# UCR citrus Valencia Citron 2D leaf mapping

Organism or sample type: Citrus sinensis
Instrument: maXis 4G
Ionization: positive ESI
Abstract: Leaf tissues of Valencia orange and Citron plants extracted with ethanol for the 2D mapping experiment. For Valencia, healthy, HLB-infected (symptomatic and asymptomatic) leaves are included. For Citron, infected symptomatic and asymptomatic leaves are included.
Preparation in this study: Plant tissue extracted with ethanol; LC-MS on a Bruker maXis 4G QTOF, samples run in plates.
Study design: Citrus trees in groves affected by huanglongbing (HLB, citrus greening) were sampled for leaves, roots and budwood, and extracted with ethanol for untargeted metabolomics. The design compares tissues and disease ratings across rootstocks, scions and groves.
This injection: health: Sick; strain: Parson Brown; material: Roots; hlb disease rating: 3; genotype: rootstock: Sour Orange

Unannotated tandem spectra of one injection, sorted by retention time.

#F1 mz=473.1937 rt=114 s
```text
85.0290 25%
121.0283 27%
127.0376 34%
134.0572 24%
152.0687 79%
160.0754 53%
231.0473 22%
369.0875 34%
471.1456 22%
473.1896 100%
```

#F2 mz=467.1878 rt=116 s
```text
153.1252 73%
174.0892 28%
177.0534 24%
177.1304 15%
201.1603 17%
287.2224 20%
289.0558 32%
380.1749 32%
422.1867 38%
467.1851 100%
```

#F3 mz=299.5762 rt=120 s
```text
157.0387 9%
175.0398 9%
178.0248 9%
193.0485 100%
203.0205 11%
219.0203 15%
279.0584 14%
280.1028 11%
288.0682 41%
288.1032 40%
```

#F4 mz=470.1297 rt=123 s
```text
127.0364 3%
191.0807 4%
207.0539 13%
222.0746 100%
223.0778 10%
307.1284 9%
470.1285 8%
```

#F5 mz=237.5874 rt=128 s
```text
127.0315 32%
147.0428 4%
175.0372 22%
186.1048 23%
187.0370 10%
187.1085 3%
203.0688 100%
204.0727 11%
230.0952 47%
231.0975 5%
```

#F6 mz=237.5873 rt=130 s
```text
127.0327 26%
147.0449 9%
175.0374 23%
177.0558 11%
185.0966 6%
186.1030 41%
187.0399 13%
203.0686 100%
204.0725 14%
230.0948 50%
```

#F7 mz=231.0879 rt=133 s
```text
98.9728 14%
132.0521 15%
143.0193 16%
175.0493 17%
186.1017 17%
200.0880 16%
211.0596 16%
213.0725 14%
219.0751 14%
231.0861 100%
```

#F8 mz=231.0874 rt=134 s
```text
127.0314 26%
128.0253 33%
145.0637 22%
148.0519 26%
159.0416 46%
186.1054 37%
202.1986 23%
206.0565 24%
215.0581 39%
231.0876 100%
```

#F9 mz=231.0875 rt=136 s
```text
122.0584 42%
141.0670 38%
159.0437 100%
176.0401 61%
187.0751 38%
213.1600 45%
219.1490 42%
221.1098 54%
222.0704 45%
229.0761 83%
```

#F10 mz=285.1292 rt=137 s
```text
187.0594 8%
215.0580 13%
226.0541 9%
243.0515 11%
255.0360 9%
258.0678 13%
266.0863 11%
268.0580 9%
271.0418 13%
285.1278 100%
```

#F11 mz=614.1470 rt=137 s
```text
130.0504 33%
177.0313 35%
205.0477 88%
206.0529 18%
207.0627 20%
211.0204 48%
265.0351 24%
340.0592 36%
410.1060 67%
614.1487 100%
```

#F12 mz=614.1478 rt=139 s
```text
130.0505 76%
177.0289 42%
205.0472 71%
211.0222 54%
242.1107 45%
245.0759 41%
289.0559 41%
410.1032 54%
596.1416 40%
614.1487 100%
```

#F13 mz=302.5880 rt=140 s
```text
98.9745 28%
105.0331 100%
158.9950 34%
200.0438 42%
219.0155 49%
224.1049 64%
237.0282 59%
279.0385 80%
280.0654 45%
298.0722 80%
```

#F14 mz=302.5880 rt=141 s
```text
97.0260 23%
105.0318 73%
200.0436 48%
209.0486 31%
224.1071 74%
279.0379 71%
280.0462 31%
290.0893 30%
298.0768 35%
301.0679 100%
```

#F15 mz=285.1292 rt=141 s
```text
137.0564 8%
176.2155 8%
198.0370 7%
203.0681 7%
219.0826 7%
220.0442 7%
227.0936 11%
233.0699 7%
262.0807 7%
285.1295 100%
```

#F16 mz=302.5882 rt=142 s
```text
105.0323 100%
116.9834 32%
200.0449 27%
219.0142 30%
224.1094 38%
237.0246 32%
242.0774 29%
275.0843 32%
279.0421 60%
301.0662 39%
```

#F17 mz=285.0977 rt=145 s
```text
121.0314 59%
130.0451 41%
131.1268 44%
155.0414 43%
170.0594 49%
189.0566 69%
205.0529 53%
213.0517 58%
221.0775 51%
242.0766 100%
```

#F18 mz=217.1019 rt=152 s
```text
93.0662 4%
95.0488 3%
116.0476 6%
121.0630 61%
122.0676 12%
134.0588 100%
135.0624 7%
217.1017 11%
```

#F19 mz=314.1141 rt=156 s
```text
95.0468 42%
105.0284 53%
134.9981 46%
149.0575 45%
177.0097 58%
185.0757 40%
190.0018 35%
211.0680 51%
224.1071 65%
304.0996 100%
```

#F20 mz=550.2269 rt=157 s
```text
105.0331 15%
203.0685 4%
213.0893 3%
224.1054 91%
225.1090 15%
242.1165 100%
243.1187 16%
404.1689 13%
405.1729 4%
511.1902 4%
```

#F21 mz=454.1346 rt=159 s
```text
127.0400 11%
158.0590 22%
176.0676 34%
188.0691 100%
189.0740 16%
206.0784 19%
213.0439 7%
317.1252 8%
436.1156 9%
454.1360 14%
```

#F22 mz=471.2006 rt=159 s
```text
127.0375 100%
161.0580 37%
179.1388 18%
192.0641 27%
207.1377 29%
213.0373 19%
225.1454 29%
231.0504 32%
425.1912 46%
455.1863 74%
```

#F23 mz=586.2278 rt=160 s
```text
175.0370 14%
200.1056 9%
207.0644 29%
218.1164 32%
261.0752 11%
291.0500 5%
342.0990 6%
380.1689 100%
381.1716 13%
586.2300 80%
```

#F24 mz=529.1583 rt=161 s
```text
207.0626 42%
223.0574 32%
245.0792 92%
263.0901 43%
285.0743 77%
299.1172 53%
493.1316 46%
526.2352 56%
527.2415 79%
529.1598 100%
```

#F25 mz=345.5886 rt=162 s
```text
105.0321 100%
201.0034 24%
219.0171 28%
224.1055 96%
225.1064 17%
237.0262 50%
255.0396 16%
279.0356 94%
321.0514 17%
335.0608 16%
```

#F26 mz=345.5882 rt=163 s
```text
105.0325 81%
158.9905 15%
219.0143 28%
224.1034 64%
225.1031 11%
237.0249 24%
261.0203 18%
279.0370 100%
303.0875 18%
321.0496 13%
```

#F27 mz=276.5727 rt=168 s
```text
143.0013 13%
147.0399 11%
175.0395 34%
203.0187 15%
203.0694 22%
207.0638 100%
221.0333 12%
222.0476 23%
234.9518 11%
256.0581 27%
```

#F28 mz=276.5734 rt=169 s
```text
185.0096 20%
203.0216 25%
204.0680 31%
207.0618 100%
234.9529 34%
244.0632 26%
246.0402 22%
252.9610 40%
256.0591 30%
265.0683 19%
```

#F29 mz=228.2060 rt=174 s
```text
147.0443 100%
156.1374 56%
159.0403 49%
163.1523 43%
173.0271 44%
175.0342 43%
176.9997 33%
187.0359 80%
213.0567 36%
214.0570 91%
```

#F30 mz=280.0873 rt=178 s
```text
85.0300 17%
128.9832 13%
165.0843 14%
195.1069 16%
216.0978 12%
218.0607 13%
221.0617 13%
263.0895 47%
273.0779 22%
280.0883 100%
```
